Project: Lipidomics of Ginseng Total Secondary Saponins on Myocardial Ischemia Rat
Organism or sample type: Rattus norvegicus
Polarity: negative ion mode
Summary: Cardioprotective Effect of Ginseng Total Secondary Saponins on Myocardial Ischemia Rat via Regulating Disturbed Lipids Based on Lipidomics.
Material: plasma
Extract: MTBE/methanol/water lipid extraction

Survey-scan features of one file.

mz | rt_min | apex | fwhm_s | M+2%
868.395 | 2.93 | 1.5e4 | 3 | -
723.503 | 3.28 | 3.6e4 | 5 | 8
836.588 | 3.39 | 4.4e4 | 5 | 11
453.286 | 5.06 | 1.5e4 | 7 | -
454.290 | 5.63 | 1.2e4 | 10 | -
815.569 | 5.66 | 1.2e4 | 4 | -
453.286 | 5.70 | 3.6e4 | 10 | -
660.168 | 6.23 | 1.3e4 | 12 | -
512.300 | 6.94 | 6.1e4 | 7 | -
586.316 | 7.05 | 4.0e4 | 5 | -
562.316 | 7.16 | 4.5e4 | 7 | -
538.316 | 7.27 | 2.0e5 | 8 | 3
606.303 | 7.27 | 2.9e4 | 7 | -
619.290 | 7.29 | 7.0e4 | 8 | 5
564.331 | 7.41 | 6.7e5 | 5 | 3
853.578 | 7.41 | 1.5e4 | 15 | -
632.318 | 7.43 | 7.4e4 | 7 | -
581.321 | 7.43 | 2.7e4 | 5 | -
1083.666 | 7.43 | 1.3e4 | 4 | -
1107.666 | 7.45 | 2.5e4 | 5 | -
588.331 | 7.47 | 1.2e6 | 5 | 4
605.321 | 7.47 | 2.7e4 | 5 | -
657.322 | 7.47 | 2.1e4 | 5 | -
526.316 | 7.49 | 7.4e4 | 5 | -
594.303 | 7.49 | 1.6e4 | 5 | -
740.493 | 7.50 | 3.2e4 | 15 | 9
612.330 | 7.56 | 1.1e6 | 5 | 5
680.319 | 7.56 | 5.2e4 | 4 | -
629.321 | 7.56 | 2.4e4 | 5 | -
564.317 | 7.58 | 4.9e4 | 9 | -
581.321 | 7.58 | 3.1e4 | 11 | -
632.318 | 7.59 | 1.0e5 | 10 | -
1155.666 | 7.59 | 2.2e4 | 5 | -
694.289 | 7.59 | 1.7e4 | 10 | -
564.331 | 7.61 | 3.0e6 | 6 | 3
1083.666 | 7.61 | 1.3e5 | 5 | 21
554.302 | 7.61 | 1.7e4 | 6 | -
1151.654 | 7.61 | 1.7e4 | 5 | -
504.310 | 7.61 | 1.2e4 | 5 | -
588.315 | 7.63 | 1.9e4 | 10 | 24
1107.665 | 7.64 | 3.3e5 | 6 | 23
1131.665 | 7.64 | 1.6e5 | 6 | 26
605.321 | 7.64 | 3.8e4 | 9 | -
610.336 | 7.64 | 1.7e4 | 6 | -
588.330 | 7.66 | 3.5e6 | 7 | 3
836.513 | 7.66 | 3.4e4 | 5 | -
723.503 | 7.66 | 3.0e4 | 11 | 16
718.289 | 7.66 | 2.1e4 | 7 | -
812.512 | 7.66 | 1.7e4 | 8 | -
634.336 | 7.66 | 1.4e4 | 5 | -
656.318 | 7.67 | 1.1e5 | 9 | 5
578.302 | 7.67 | 2.6e4 | 7 | 30
713.474 | 7.69 | 2.6e4 | 21 | -
826.559 | 7.69 | 1.3e4 | 15 | -
500.279 | 7.71 | 2.0e4 | 5 | -
476.279 | 7.71 | 1.5e4 | 4 | -
740.493 | 7.73 | 3.4e4 | 19 | -
853.578 | 7.73 | 1.5e4 | 18 | -
1059.665 | 7.78 | 3.4e4 | 6 | 20
1035.666 | 7.80 | 1.8e5 | 5 | 18
530.303 | 7.80 | 2.2e4 | 6 | 34
1103.654 | 7.80 | 1.7e4 | 5 | -
814.562 | 7.80 | 1.3e4 | 5 | -
540.330 | 7.81 | 2.6e6 | 5 | 3
614.347 | 7.85 | 7.5e4 | 5 | 6
550.352 | 7.92 | 1.3e4 | 4 | -
676.306 | 7.96 | 1.6e4 | 5 | -
540.345 | 7.98 | 3.0e4 | 6 | -
541.325 | 7.98 | 2.3e4 | 9 | -
558.324 | 7.99 | 2.1e4 | 12 | -
1025.635 | 8.01 | 1.4e4 | 10 | -
540.330 | 8.03 | 5.5e6 | 9 | 2
1035.662 | 8.03 | 1.4e6 | 8 | 17
586.336 | 8.03 | 5.5e4 | 8 | -
517.832 | 8.03 | 4.9e4 | 6 | -
1052.654 | 8.03 | 3.0e4 | 9 | 17
1085.680 | 8.03 | 3.0e4 | 7 | -
480.310 | 8.03 | 1.7e4 | 8 | -
1103.652 | 8.04 | 8.7e4 | 8 | 17
723.503 | 8.04 | 3.0e4 | 12 | -
557.321 | 8.06 | 6.7e4 | 14 | -
608.318 | 8.07 | 2.0e5 | 14 | 5
530.302 | 8.07 | 3.7e4 | 14 | -
670.289 | 8.07 | 3.4e4 | 14 | -
1061.679 | 8.09 | 4.8e4 | 6 | 19
826.559 | 8.09 | 1.2e4 | 20 | -
947.612 | 8.11 | 5.7e4 | 6 | -
741.497 | 8.11 | 1.4e4 | 24 | -
625.308 | 8.11 | 1.3e4 | 8 | -
590.346 | 8.12 | 7.0e4 | 13 | -
452.279 | 8.12 | 2.8e4 | 5 | -
541.325 | 8.12 | 1.4e4 | 9 | -
614.347 | 8.16 | 2.1e4 | 6 | -
740.493 | 8.21 | 2.9e4 | 25 | -
566.346 | 8.30 | 1.6e6 | 10 | 4
634.334 | 8.30 | 1.4e5 | 10 | 5
583.337 | 8.30 | 5.3e4 | 10 | -
556.318 | 8.30 | 1.9e4 | 9 | -
1087.697 | 8.32 | 1.1e5 | 5 | 18
696.305 | 8.32 | 1.8e4 | 10 | -
702.322 | 8.32 | 1.3e4 | 10 | -
713.474 | 8.34 | 2.4e4 | 21 | 35
566.332 | 8.36 | 2.1e4 | 9 | -
1047.703 | 8.36 | 1.7e4 | 7 | -
594.339 | 8.38 | 2.1e4 | 5 | -
526.352 | 8.39 | 9.2e4 | 7 | 3
592.362 | 8.39 | 1.6e4 | 7 | -
524.337 | 8.41 | 3.7e4 | 5 | 9
616.362 | 8.43 | 4.4e4 | 5 | -
554.347 | 8.56 | 2.4e5 | 8 | 5
622.334 | 8.56 | 3.1e4 | 7 | -
592.363 | 8.58 | 1.1e5 | 5 | 4
552.368 | 8.65 | 1.6e5 | 7 | 3
599.321 | 8.65 | 8.9e4 | 7 | 5
620.355 | 8.65 | 1.5e4 | 7 | -
580.363 | 8.79 | 2.0e4 | 7 | -
568.339 | 8.85 | 3.0e4 | 4 | -
1091.728 | 8.87 | 2.1e5 | 5 | 20
740.493 | 8.87 | 3.5e4 | 15 | 9
558.334 | 8.87 | 2.9e4 | 6 | 33
713.474 | 8.87 | 2.5e4 | 16 | -
568.373 | 8.87 | 2.3e4 | 6 | -
1159.716 | 8.87 | 1.7e4 | 6 | -
704.337 | 8.87 | 1.6e4 | 16 | -
508.341 | 8.87 | 1.4e4 | 6 | -
480.310 | 8.97 | 2.0e4 | 5 | -
698.320 | 9.05 | 3.0e4 | 13 | -
585.352 | 9.06 | 8.6e4 | 14 | -
637.353 | 9.06 | 6.4e4 | 14 | -
1159.716 | 9.06 | 6.0e4 | 8 | 20
723.503 | 9.06 | 4.7e4 | 11 | -
568.362 | 9.08 | 7.1e6 | 8 | 4
1091.726 | 9.08 | 1.2e6 | 7 | 20
614.368 | 9.08 | 4.9e4 | 8 | -
508.341 | 9.08 | 3.1e4 | 11 | -
1108.717 | 9.08 | 2.6e4 | 8 | -
569.376 | 9.08 | 1.5e4 | 8 | -
569.389 | 9.08 | 1.2e4 | 9 | -
545.864 | 9.09 | 2.3e4 | 7 | -
569.353 | 9.12 | 1.7e4 | 9 | -
636.349 | 9.14 | 1.9e5 | 16 | -
586.356 | 9.14 | 2.8e4 | 16 | -
800.581 | 9.14 | 1.3e4 | 4 | -
558.334 | 9.16 | 3.4e4 | 13 | -
480.303 | 9.16 | 1.8e4 | 7 | -
638.356 | 9.16 | 1.2e4 | 13 | -
480.310 | 9.17 | 1.1e5 | 5 | -
1003.675 | 9.17 | 8.0e4 | 6 | 15
713.474 | 9.17 | 3.7e4 | 10 | 30
740.493 | 9.19 | 4.2e4 | 12 | -
826.559 | 9.19 | 1.8e4 | 10 | 36
548.297 | 9.19 | 1.4e4 | 5 | -
853.578 | 9.21 | 2.1e4 | 12 | -
594.378 | 9.26 | 2.7e5 | 7 | 5
568.354 | 9.28 | 2.1e4 | 8 | -
662.366 | 9.28 | 1.9e4 | 7 | -
554.384 | 9.44 | 4.4e4 | 7 | -
552.368 | 9.46 | 1.9e4 | 5 | 22
473.283 | 9.48 | 2.0e4 | 3 | -
582.378 | 9.57 | 1.7e5 | 7 | 5
655.474 | 9.57 | 5.0e4 | 5 | 12
650.366 | 9.59 | 1.3e4 | 8 | -
607.474 | 9.70 | 1.4e5 | 5 | 9
629.456 | 9.70 | 1.6e4 | 4 | -
583.474 | 9.74 | 4.4e4 | 5 | -
723.503 | 9.75 | 6.5e4 | 8 | 9
853.578 | 9.75 | 4.4e4 | 10 | 14
826.559 | 9.75 | 2.5e4 | 9 | 25
559.474 | 9.77 | 6.6e4 | 7 | 8
740.493 | 9.77 | 6.2e4 | 12 | 8
836.588 | 9.77 | 4.7e4 | 11 | 10
713.474 | 9.77 | 3.2e4 | 11 | 27
596.394 | 10.01 | 8.1e4 | 7 | 5
622.410 | 10.12 | 2.4e4 | 5 | -
740.493 | 10.19 | 8.2e4 | 9 | 8
853.578 | 10.19 | 5.4e4 | 7 | 14
713.474 | 10.19 | 4.1e4 | 8 | 36
826.559 | 10.19 | 3.4e4 | 7 | 34
511.474 | 10.19 | 2.1e4 | 4 | -
533.293 | 10.21 | 1.6e4 | 7 | -
465.305 | 10.25 | 9.3e4 | 7 | 7
758.403 | 10.28 | 3.2e4 | 5 | 12
775.393 | 10.28 | 1.5e4 | 4 | -
776.413 | 10.30 | 7.8e4 | 5 | 12
793.404 | 10.30 | 1.6e4 | 5 | -
582.415 | 10.32 | 2.2e4 | 5 | -
766.385 | 10.32 | 1.8e4 | 7 | 32
563.505 | 10.37 | 6.5e4 | 7 | 6
723.503 | 10.37 | 5.3e4 | 7 | 7
853.578 | 10.37 | 4.6e4 | 8 | 14
826.559 | 10.37 | 3.0e4 | 7 | 28
536.342 | 10.46 | 1.4e4 | 5 | -
760.418 | 10.48 | 2.2e5 | 5 | 10
750.390 | 10.48 | 1.1e5 | 5 | 30
777.409 | 10.48 | 7.7e4 | 5 | 10
828.407 | 10.48 | 4.4e4 | 5 | -
714.413 | 10.48 | 2.0e4 | 5 | -
744.423 | 10.56 | 1.9e6 | 5 | 10
734.394 | 10.56 | 4.1e5 | 5 | 31
761.414 | 10.56 | 1.4e5 | 5 | 11
